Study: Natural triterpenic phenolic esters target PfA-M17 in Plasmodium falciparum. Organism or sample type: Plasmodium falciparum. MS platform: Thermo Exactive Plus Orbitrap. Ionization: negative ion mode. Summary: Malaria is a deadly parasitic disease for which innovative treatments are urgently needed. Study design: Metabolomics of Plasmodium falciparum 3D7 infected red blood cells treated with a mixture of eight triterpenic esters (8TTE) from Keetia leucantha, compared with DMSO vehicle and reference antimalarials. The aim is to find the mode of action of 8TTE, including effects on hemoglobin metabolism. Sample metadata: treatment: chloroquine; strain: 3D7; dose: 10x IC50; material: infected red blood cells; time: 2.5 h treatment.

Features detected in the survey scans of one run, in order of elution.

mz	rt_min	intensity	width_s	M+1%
449.300	20.78	2.9e6	5	26
403.295	20.78	1.5e6	8	24
293.186	20.78	6.4e5	5	-
656.519	20.78	5.5e5	5	43
485.276	20.78	4.0e5	5	-
438.357	20.79	2.9e6	7	27
285.253	20.79	3.7e5	5	-
447.334	20.80	9.2e5	6	29
638.508	20.80	6.9e5	5	40
391.272	20.80	5.5e5	6	-
373.305	20.80	5.4e5	7	-
654.503	20.80	3.4e5	8	-
459.306	20.80	3.3e5	5	-
734.529	20.80	3.1e5	3	-
411.357	20.81	3.7e6	6	29
346.239	20.81	2.5e6	5	17
390.246	20.81	1.3e6	5	14
413.373	20.81	9.6e5	10	25
696.586	20.81	8.3e5	3	43
380.279	20.81	7.9e5	8	25
569.451	20.81	7.6e5	3	-
373.261	20.81	7.0e5	7	-
498.425	20.81	5.0e5	26	31
708.550	20.81	4.7e5	5	-
570.482	20.81	3.8e5	4	-
448.305	20.81	3.4e5	7	-
640.525	20.81	3.1e5	4	-
387.285	20.82	1.6e6	8	23
355.295	20.82	1.4e6	6	22
455.347	20.82	1.2e6	16	28
389.250	20.82	7.0e5	5	-
706.534	20.82	5.4e5	5	35
622.513	20.82	4.8e5	5	-
612.492	20.82	4.2e5	4	-
312.253	20.82	3.6e5	6	-
584.462	20.82	3.3e5	6	-
414.284	20.83	8.5e5	13	-
327.264	20.83	6.1e5	8	-
457.282	20.83	4.6e5	5	-
320.258	20.83	3.5e5	7	-
397.225	20.83	3.3e5	4	-
481.326	20.84	2.6e6	5	26
392.243	20.84	1.0e6	6	25
324.253	20.84	8.0e5	8	-
477.367	20.84	4.3e5	19	-
458.313	20.84	4.0e5	10	-
316.227	20.84	3.1e5	6	-
337.285	20.85	1.8e6	12	22
445.305	20.85	1.6e6	5	26
269.222	20.85	1.1e6	5	13
568.467	20.85	7.2e5	8	34
653.519	20.85	6.4e5	5	44
382.295	20.85	3.3e5	6	-
536.404	20.85	3.2e5	14	-
334.285	20.86	8.4e5	7	25
451.316	20.87	1.4e6	32	26
404.267	20.87	7.8e5	5	-
369.310	20.87	6.4e5	12	26
456.342	20.87	6.0e5	7	-
705.550	20.87	4.4e5	5	45
438.332	20.87	4.3e5	7	-
652.535	20.88	1.9e6	4	37
391.295	20.88	3.7e5	18	-
636.493	20.88	3.7e5	10	-
388.265	20.88	5.1e5	5	-
510.389	20.88	4.5e5	7	33
625.524	20.88	3.8e5	4	-
567.483	20.89	3.2e6	4	37
453.331	20.89	2.8e6	7	29
407.326	20.89	2.6e6	8	25
344.258	20.89	1.2e6	5	-
389.262	20.89	1.0e6	5	-
655.535	20.89	5.6e5	4	35
422.337	20.89	5.4e5	10	-
319.214	20.89	5.2e5	6	-
512.404	20.89	4.9e5	7	-
566.451	20.89	4.5e5	7	-
284.237	20.89	3.7e5	4	-
442.363	20.89	3.3e5	6	-
677.555	20.89	3.1e5	4	-
433.306	20.90	1.9e6	6	21
691.571	20.90	1.4e6	5	44
447.305	20.90	1.2e6	6	-
482.358	20.90	8.5e5	9	23
493.362	20.90	6.0e5	28	28
334.237	20.91	2.9e6	5	22
429.331	20.92	2.3e6	6	26
342.263	20.92	2.1e6	6	22
443.303	20.92	1.5e6	7	31
421.378	20.92	6.5e5	16	-
634.477	20.92	4.3e5	7	39
263.212	20.92	3.9e5	6	-
373.269	20.93	8.0e5	6	-
445.290	20.93	3.9e5	6	-
362.269	20.93	3.6e5	7	-
430.279	20.94	3.3e6	5	25
443.383	20.94	1.8e6	5	28
786.525	20.95	1.3e6	90	48
435.284	20.95	1.2e6	5	24
258.206	20.95	7.0e5	5	-
345.280	20.95	3.6e5	9	-
810.525	20.96	2.5e6	78	46
413.337	20.96	1.7e6	7	23
353.316	20.96	8.2e5	6	29
596.571	20.96	5.0e5	6	45
389.293	20.96	4.7e5	5	-
417.287	20.96	4.6e5	8	-
305.211	20.96	4.1e5	8	-
377.279	20.97	1.3e6	7	24
376.261	20.97	9.0e5	5	17
461.321	20.97	7.6e5	8	-
332.222	20.97	6.0e5	14	-
262.180	20.97	5.5e5	6	-
363.241	20.97	4.3e5	5	-
294.242	20.97	4.0e5	7	-
459.334	20.97	3.9e5	5	-
436.316	20.97	3.7e5	17	-
267.195	20.97	3.5e5	8	-
483.378	20.98	1.6e6	6	27
429.368	20.98	4.8e5	6	-
423.357	20.98	3.3e5	5	-
417.295	20.99	3.1e5	8	-
344.262	20.99	3.1e5	6	-
499.373	21.00	1.0e6	6	26
390.288	21.00	4.5e5	5	-
512.441	21.01	7.8e5	16	31
414.332	21.01	5.9e5	6	24
439.352	21.01	5.7e5	7	26
475.329	21.01	4.5e5	5	-
344.279	21.01	4.0e5	6	-
297.253	21.03	3.1e5	6	-
441.287	21.03	3.1e5	6	-
325.183	21.04	9.4e5	7	19
405.310	21.04	7.1e5	8	29
472.329	21.04	3.7e5	7	-
436.352	21.04	3.6e5	8	-
343.295	21.06	1.3e6	5	20
496.373	21.06	7.3e5	8	-
465.331	21.07	3.4e6	8	28
399.357	21.07	2.0e6	7	24
374.264	21.07	5.5e5	6	-
461.375	21.07	3.6e5	7	-
568.430	21.08	1.3e6	5	31
448.305	21.08	4.3e5	5	-
337.285	21.09	2.7e6	8	23
373.261	21.09	9.3e5	7	-
459.306	21.09	3.9e5	6	-
625.524	21.09	3.7e5	4	-
387.321	21.10	5.5e5	5	-
755.659	21.11	1.2e6	4	47
614.508	21.11	7.2e5	5	39
345.254	21.11	4.1e5	5	-
367.295	21.12	1.4e6	6	22
334.239	21.12	1.1e6	5	-
457.363	21.12	6.6e5	9	29
519.397	21.13	3.3e5	6	-
399.321	21.14	2.2e6	7	24
475.390	21.14	2.1e6	6	26
411.357	21.14	1.5e6	7	26
339.300	21.14	6.0e5	42	-
415.352	21.14	5.9e5	9	-
324.253	21.14	5.4e5	7	-
474.394	21.14	5.2e5	6	-
499.337	21.14	4.3e5	7	-
384.274	21.15	3.1e6	5	22
365.279	21.16	2.5e6	6	25
368.327	21.17	1.3e6	5	23
568.503	21.17	1.0e6	11	33
445.318	21.17	7.0e5	9	27
381.311	21.17	5.7e5	8	22
297.242	21.17	4.3e5	6	-
444.342	21.17	4.2e5	8	-
404.303	21.17	4.0e5	6	-
409.342	21.18	9.0e5	13	25
258.206	21.18	3.3e5	6	-
485.357	21.19	1.4e6	8	28
414.284	21.19	7.3e5	9	26
430.326	21.19	6.0e5	6	-
461.313	21.19	3.8e5	7	-
263.164	21.20	2.7e6	6	17
378.336	21.20	7.1e5	7	26
311.221	21.20	3.8e5	5	-
498.353	21.20	3.5e5	13	-
430.279	21.20	1.9e6	6	24
481.399	21.20	1.7e6	6	28
403.316	21.20	3.5e5	35	-
443.383	21.21	1.4e6	6	28
376.261	21.21	1.2e6	5	18
340.284	21.21	6.1e5	5	-
428.336	21.21	5.8e5	5	30
493.326	21.21	4.9e5	7	37
374.232	21.21	3.1e5	5	-
391.272	21.22	6.3e5	6	18
495.378	21.23	5.5e5	7	28
486.389	21.24	9.9e5	24	29
443.303	21.24	9.1e5	5	29
634.477	21.24	3.2e5	5	39
498.389	21.24	3.2e5	12	-
399.357	21.25	1.3e6	5	24
393.311	21.26	8.6e5	9	29
